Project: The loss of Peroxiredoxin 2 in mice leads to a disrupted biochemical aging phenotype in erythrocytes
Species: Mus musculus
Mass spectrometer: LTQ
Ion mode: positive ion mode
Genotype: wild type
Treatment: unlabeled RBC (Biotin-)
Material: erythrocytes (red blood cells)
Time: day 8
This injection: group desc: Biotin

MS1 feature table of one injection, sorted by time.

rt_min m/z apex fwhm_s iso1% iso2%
5.16 261.2 4.2e4 1 - -
5.16 329.2 4.0e4 6 - -
5.16 275.3 4.0e4 2 - -
5.16 289.1 4.0e4 3 - -
5.16 319.3 3.8e4 2 - -
5.16 638.4 3.8e4 2 - -
5.16 537.2 3.6e4 2 - -
5.16 621.5 3.3e4 2 - -
5.16 718.3 3.1e4 3 - -
5.16 479.0 2.8e4 2 - -
5.16 672.4 2.8e4 4 - -
5.16 486.3 2.8e4 3 - -
5.16 616.4 2.7e4 4 - -
5.16 719.4 2.6e4 3 - -
5.16 564.5 2.5e4 4 - -
5.16 635.3 2.1e4 3 - -
5.16 238.2 2.0e4 3 - -
5.16 457.4 1.7e4 5 - -
5.16 772.5 1.6e4 3 - -
5.16 518.7 1.3e4 3 - -
5.17 468.4 6.3e4 2 - -
5.17 784.4 5.0e4 2 - -
5.17 270.0 4.9e4 2 - -
5.17 366.2 4.0e4 2 - -
5.17 700.5 3.6e4 2 - -
5.17 510.2 3.5e4 4 - -
5.17 676.5 2.9e4 4 - -
5.17 677.9 1.5e4 2 - -
5.17 712.2 1.2e4 5 - -
5.17 629.3 9.3e3 2 - -
5.17 351.3 4.6e4 3 - -
5.17 350.4 4.2e4 1 - -
5.17 352.2 3.2e4 3 - -
5.17 722.6 2.2e4 4 - -
5.17 633.4 2.0e4 2 - -
5.17 516.2 1.4e4 3 - -
5.18 368.3 6.3e4 8 - -
5.18 472.2 6.0e4 2 - -
5.18 754.3 5.4e4 2 43 -
5.18 477.5 3.8e4 3 - -
5.18 466.3 3.4e4 3 - -
5.18 163.2 3.0e4 4 - -
5.18 756.3 2.8e4 3 - -
5.18 469.8 2.1e4 3 - -
5.18 538.1 2.1e4 3 - -
5.18 632.1 1.7e4 3 - -
5.18 562.9 1.7e4 3 - -
5.18 139.2 1.3e4 4 - -
5.19 744.4 4.4e4 2 - -
5.19 317.2 3.2e4 7 - -
5.19 721.5 2.9e4 2 - -
5.19 561.8 2.4e4 3 - -
5.19 631.0 2.1e4 2 - -
5.19 848.0 2.1e4 2 - -
5.19 546.5 1.9e4 2 - -
5.19 605.6 1.8e4 2 - -
5.19 602.4 1.3e4 2 - -
5.19 577.0 1.2e4 6 - -
5.19 518.1 9.2e3 3 - -
5.19 245.3 5.8e4 8 - -
5.19 344.5 4.7e4 4 - -
5.19 663.9 3.2e4 3 - -
5.19 462.2 2.4e4 3 - -
5.19 759.5 2.2e4 2 - -
5.19 523.3 2.1e4 5 - -
5.19 680.6 1.3e4 5 - -
5.20 451.4 5.4e4 2 - -
5.20 650.3 5.3e4 2 - -
5.20 465.6 5.3e4 2 - -
5.20 374.1 5.0e4 2 - -
5.20 342.2 4.5e4 3 - -
5.20 772.3 4.4e4 4 - -
5.20 716.4 4.2e4 4 - -
5.20 839.4 4.2e4 2 - -
5.20 739.1 3.7e4 2 - -
5.20 837.4 3.5e4 3 - -
5.20 838.4 3.2e4 3 - -
5.20 788.7 2.6e4 2 - -
5.20 737.8 1.9e4 2 - -
5.20 827.4 1.9e4 2 - -
5.20 823.5 1.7e4 3 - -
5.20 545.6 1.7e4 2 - -
5.20 694.7 1.6e4 2 - -
5.20 652.0 1.5e4 3 - -
5.20 882.4 1.2e4 4 - -
5.21 319.4 5.1e4 3 - -
5.21 642.6 3.2e4 2 28 -
5.21 903.9 3.0e4 5 47 -
5.21 554.4 2.8e4 4 - -
5.21 675.6 2.5e4 3 - -
5.21 614.4 1.8e4 3 - -
5.21 773.7 1.2e4 10 - -
5.21 906.8 1.1e4 4 - -
5.21 800.3 6.1e4 2 - -
5.21 320.3 4.9e4 2 - -
5.21 679.6 3.4e4 3 - -
5.21 157.2 3.2e4 7 - -
5.21 123.1 2.7e4 25 - -
5.21 340.3 2.4e4 14 - -
5.21 708.3 2.0e4 5 - -
5.21 176.0 1.3e4 3 - -
5.21 567.4 1.1e4 9 - -
5.22 259.1 6.6e4 2 - -
5.22 281.3 4.5e4 2 - -
5.22 235.2 4.3e4 5 - -
5.22 278.5 4.1e4 3 - -
5.22 409.8 4.0e4 4 - -
5.22 439.2 3.6e4 3 - -
5.22 789.8 3.1e4 3 - -
5.22 808.4 2.7e4 4 - -
5.22 798.5 2.7e4 1 - -
5.22 534.2 2.2e4 2 - -
5.22 580.3 1.6e4 6 - -
5.22 494.9 1.4e4 3 - -
5.22 629.9 1.0e4 4 - -
5.22 137.1 8.7e3 2 - -
5.22 625.5 8.1e3 4 - -
5.23 790.4 6.6e4 1 71 -
5.23 822.3 3.3e4 2 - -
5.23 172.2 2.7e4 13 - -
5.23 270.2 2.7e4 13 - -
5.23 767.3 2.5e4 6 - -
5.23 540.2 2.2e4 2 - -
5.23 237.3 2.2e4 8 - -
5.23 232.2 2.1e4 16 - -
5.23 520.4 1.5e4 2 - -
5.23 189.2 1.5e4 2 - -
5.23 308.2 1.4e4 7 - -
5.23 579.4 1.4e4 2 - -
5.23 673.2 1.3e4 10 - -
5.23 349.3 3.6e4 3 - -
5.23 393.0 2.3e4 4 - -
5.23 473.4 1.9e4 4 - -
5.23 815.8 1.7e4 5 - -
5.23 312.5 1.7e4 3 - -
5.23 480.4 1.5e4 3 - -
5.23 617.5 1.1e4 3 - -
5.23 146.3 8.6e3 4 - -
5.24 258.1 6.3e4 2 - -
5.24 242.4 6.0e4 2 - -
5.24 786.4 5.5e4 7 60 -
5.24 358.2 5.1e4 3 - -
5.24 363.2 4.8e4 3 - -
5.24 783.1 3.5e4 4 - -
5.24 196.1 3.4e4 17 - -
5.24 714.6 3.2e4 5 - -
5.24 784.5 2.8e4 5 - -
5.24 710.0 2.7e4 2 - -
5.24 591.3 2.3e4 4 - -
5.24 570.5 1.7e4 3 - -
5.24 703.1 1.3e4 3 - -
5.24 603.3 1.1e4 4 - -
5.24 605.4 1.1e4 5 - -
5.25 413.3 7.1e4 5 - -
5.25 366.4 6.6e4 3 - -
5.25 806.4 6.3e4 10 66 -
5.25 213.2 5.3e4 7 - -
5.25 165.0 4.3e4 14 - -
5.25 265.3 3.7e4 2 - -
5.25 408.2 3.6e4 10 - -
5.25 838.7 3.0e4 3 - -
5.25 782.4 2.8e4 2 - -
5.25 684.0 2.0e4 6 - -
5.25 589.7 1.8e4 3 - -
5.25 306.3 1.6e4 5 - -
5.25 568.4 1.4e4 3 - -
5.25 566.3 1.0e4 3 - -
5.25 514.4 1.0e4 5 - -
5.25 365.2 6.0e4 2 - -
5.25 600.3 4.9e4 2 32 -
5.25 310.2 3.5e4 6 - -
5.25 267.2 3.0e4 4 - -
5.25 480.0 2.9e4 4 - -
5.25 214.2 2.6e4 4 - -
5.25 509.6 2.5e4 5 - -
5.25 781.6 2.4e4 3 - -
5.25 824.1 2.1e4 4 - -
5.25 212.3 1.9e4 5 - -
5.25 428.2 1.9e4 4 - -
5.25 878.2 1.5e4 3 - -
5.25 488.4 1.4e4 5 - -
5.26 446.4 5.2e4 4 - -
5.26 862.2 4.5e4 5 - -
5.26 831.5 3.3e4 8 - -
5.26 334.2 2.7e4 5 - -
5.26 231.1 2.6e4 4 - -
5.26 675.2 2.0e4 2 - -
5.26 868.1 2.0e4 6 - -
5.26 876.1 1.8e4 5 - -
5.26 483.0 1.8e4 4 - -
5.26 736.4 1.8e4 3 - -
5.26 190.2 1.7e4 7 - -
5.26 513.2 1.2e4 3 - -
5.26 105.1 1.2e4 4 - -
5.26 194.1 1.1e4 5 - -
5.26 845.4 1.0e4 3 - -
5.27 834.4 7.1e4 2 - -
5.27 829.4 5.2e4 6 - -
5.27 388.3 3.4e4 10 - -
5.27 840.2 3.1e4 3 - -
5.27 464.0 2.9e4 5 - -
5.27 737.8 2.8e4 2 - -
5.27 694.6 2.4e4 3 - -
5.27 518.2 2.3e4 4 - -
5.27 693.1 1.8e4 4 - -
5.27 874.7 1.3e4 3 - -
5.27 698.6 1.2e4 2 - -
5.27 479.0 6.4e4 7 - -
5.27 752.4 5.6e4 4 - -
5.27 481.4 4.0e4 9 - -
5.27 866.4 3.1e4 6 - -
5.27 750.8 3.0e4 3 - -
5.27 880.1 1.7e4 4 87 -
5.27 730.2 1.5e4 3 - -
5.27 485.5 1.4e4 4 - -
5.27 539.8 9.6e3 4 - -
5.28 572.3 6.3e4 3 48 -
5.28 674.4 6.1e4 2 - -
5.28 336.4 5.4e4 6 - -
5.28 482.1 5.0e4 6 - -
5.28 227.2 4.7e4 9 - -
5.28 856.2 4.4e4 4 - -
5.28 321.2 4.0e4 6 - -
5.28 719.4 3.4e4 7 54 -
5.28 745.8 3.3e4 4 - -
5.28 556.3 2.5e4 8 - -
5.28 723.6 2.4e4 2 75 -
5.28 160.3 1.6e4 3 - -
5.29 788.5 5.1e4 2 - -
5.29 295.3 4.6e4 8 - -
5.29 851.7 4.4e4 2 - -
5.29 754.0 4.2e4 2 29 -
5.29 289.2 4.1e4 4 - -
5.29 712.7 3.8e4 3 - -
5.29 577.9 3.2e4 5 - -
5.29 850.5 2.2e4 4 - -
5.29 608.5 2.1e4 3 - -
5.29 602.3 1.5e4 5 - -
5.29 620.9 1.3e4 5 - -
5.29 115.1 8.8e3 6 - -
5.29 713.6 4.5e4 2 - -
5.29 296.1 4.0e4 2 - -
5.29 294.2 2.5e4 10 - -
5.29 741.5 2.1e4 5 - -
5.29 170.2 1.5e4 10 - -
5.29 155.2 1.4e4 14 - -
5.29 707.9 1.3e4 3 - -
5.29 220.2 1.2e4 9 - -
5.30 829.9 5.1e4 3 - -
5.30 387.3 4.9e4 9 - -
5.30 147.2 4.7e4 25 - -
5.30 476.3 4.4e4 5 - -
5.30 688.5 3.1e4 4 66 -
5.30 615.5 2.7e4 10 - -
5.30 873.9 2.7e4 3 - -
5.30 734.1 2.5e4 4 - -
5.30 467.5 2.1e4 6 - -
5.30 562.3 1.8e4 4 - -
5.30 520.9 1.5e4 4 - -
5.30 708.3 1.5e4 4 - -
5.30 606.4 1.5e4 2 - -
5.30 700.1 1.4e4 3 - -
5.30 687.8 1.3e4 3 - -
5.30 640.0 1.3e4 4 - -
5.30 502.2 1.2e4 5 - -
5.30 192.3 1.2e4 6 - -
5.30 238.3 9.2e3 3 - -
5.31 450.1 7.1e4 4 - -
5.31 337.3 5.0e4 2 - -
5.31 830.9 4.8e4 3 - -
5.31 837.1 3.2e4 6 85 -
5.31 696.4 3.1e4 4 57 -
5.31 578.4 2.5e4 4 - -
5.31 465.3 1.8e4 8 - -
5.31 528.3 1.8e4 8 - -
5.31 179.1 1.7e4 12 - -
5.31 783.9 1.6e4 5 - -
5.31 800.5 1.6e4 3 - -
5.31 131.3 1.5e4 6 - -
5.31 607.4 1.5e4 6 - -
5.31 513.7 1.4e4 4 - -
5.31 458.1 5.9e4 2 43 -
5.31 439.2 4.3e4 8 - -
5.31 722.6 4.1e4 6 - -
5.31 802.5 4.0e4 2 52 -
5.31 223.2 3.1e4 14 - -
5.31 416.3 2.9e4 3 - -
5.31 698.1 2.8e4 4 - -
5.31 694.9 2.4e4 2 - -
5.31 623.1 2.2e4 2 - -
5.31 737.0 1.5e4 4 - -
5.31 566.5 1.1e4 4 - -
5.32 244.1 5.6e4 4 - -
5.32 640.5 5.3e4 2 - -
5.32 475.6 5.0e4 4 - -
5.32 728.0 3.3e4 5 - -
5.32 798.6 3.2e4 4 - -
5.32 820.7 3.0e4 4 - -
5.32 533.4 2.3e4 15 - -
5.32 240.2 2.2e4 14 - -
5.32 874.2 1.8e4 3 - -
5.32 679.9 1.6e4 4 - -
5.32 740.9 1.1e4 3 - -
5.32 899.4 1.0e4 4 - -
5.33 641.4 4.9e4 6 - -
5.33 390.4 4.5e4 10 - -
5.33 378.2 4.0e4 4 - -
5.33 371.3 3.9e4 7 - -
5.33 630.5 3.7e4 2 - -
5.33 523.7 3.5e4 5 - -
5.33 727.1 3.0e4 3 - -
5.33 674.6 3.0e4 2 - -
5.33 596.4 2.2e4 7 - -
5.33 253.2 2.2e4 15 - -
5.33 667.3 1.6e4 2 - -
5.33 218.1 1.4e4 6 - -
5.33 222.2 1.3e4 5 - -
5.33 842.9 1.2e4 5 - -
5.33 610.3 6.0e4 4 47 -
5.33 434.4 5.4e4 3 - -
5.33 171.2 3.5e4 19 - -
5.33 798.3 2.7e4 8 - -
5.33 828.5 2.6e4 4 - -
5.33 818.5 2.5e4 7 - -
5.33 801.3 2.1e4 4 - -
5.33 739.5 2.1e4 3 - -
5.33 737.5 1.8e4 6 - -
5.33 780.5 1.7e4 10 - -
5.34 292.1 6.9e4 3 - -
5.34 510.3 3.4e4 4 - -
5.34 680.3 2.9e4 6 - -
5.34 506.1 2.8e4 5 - -
5.34 393.3 2.6e4 12 - -
5.34 758.7 2.5e4 7 - -
5.34 819.4 2.4e4 8 - -
5.34 511.4 2.4e4 9 - -
5.34 628.3 2.1e4 2 - -
5.34 521.4 2.0e4 3 - -
5.34 763.4 1.8e4 2 - -
5.34 479.9 1.7e4 2 - -
5.34 178.2 1.7e4 16 - -
5.34 184.2 1.7e4 10 - -
5.34 588.3 1.6e4 5 - -
5.34 782.0 1.3e4 4 - -
5.34 623.4 1.3e4 6 - -
5.35 161.0 6.3e4 30 - -
5.35 836.2 5.4e4 9 - -
5.35 167.0 4.8e4 26 - -
5.35 166.1 3.8e4 29 - -
5.35 702.4 3.2e4 4 57 -
5.35 759.6 2.4e4 4 - -
5.35 374.4 2.4e4 3 - -
5.35 659.5 2.3e4 4 - -
5.35 544.2 2.1e4 4 - -
5.35 670.3 2.0e4 2 - -
5.35 100.3 1.9e4 15 - -
5.35 592.3 1.7e4 3 - -
5.35 717.6 1.5e4 2 - -
5.35 143.2 1.0e4 4 - -
5.35 410.3 7.0e4 11 - -
5.35 796.4 4.4e4 7 77 -
5.35 644.4 3.9e4 1 - -
5.35 638.4 3.8e4 2 - -
5.35 809.7 3.2e4 4 - -
5.35 787.8 3.2e4 3 - -
5.35 206.2 2.7e4 8 - -
5.35 793.3 2.2e4 4 - -
5.35 579.1 1.9e4 5 - -
5.35 492.2 1.8e4 7 - -
5.35 467.2 1.5e4 4 - -
5.35 216.2 1.3e4 11 - -
5.35 567.5 1.3e4 4 - -
5.35 593.5 1.3e4 2 - -
5.35 657.1 1.2e4 3 - -
5.35 738.3 1.2e4 3 - -
5.36 403.2 6.4e4 2 - -
5.36 392.2 4.2e4 10 - -
5.36 369.3 3.4e4 8 - -
5.36 461.3 3.3e4 4 - -
5.36 464.2 3.2e4 3 - -
5.36 652.3 2.9e4 4 44 -
5.36 725.9 2.9e4 3 - -
5.36 594.3 2.4e4 4 - -
5.36 462.1 2.3e4 3 - -
5.36 685.4 2.2e4 2 - -
5.36 767.3 2.2e4 7 - -
5.36 104.2 1.9e4 12 - -
5.36 591.3 1.9e4 4 - -
5.36 160.3 1.8e4 5 - -
5.36 609.5 1.7e4 3 - -
5.36 758.3 1.6e4 3 - -
5.36 485.1 1.6e4 4 - -
5.36 624.5 1.4e4 5 - -
5.36 690.4 1.3e4 6 - -
5.36 266.2 1.2e4 5 - -
5.37 300.2 6.5e4 7 - -
5.37 317.3 3.6e4 14 - -
5.37 524.1 3.3e4 6 - -
5.37 495.4 2.2e4 14 - -
5.37 704.5 2.2e4 4 - -
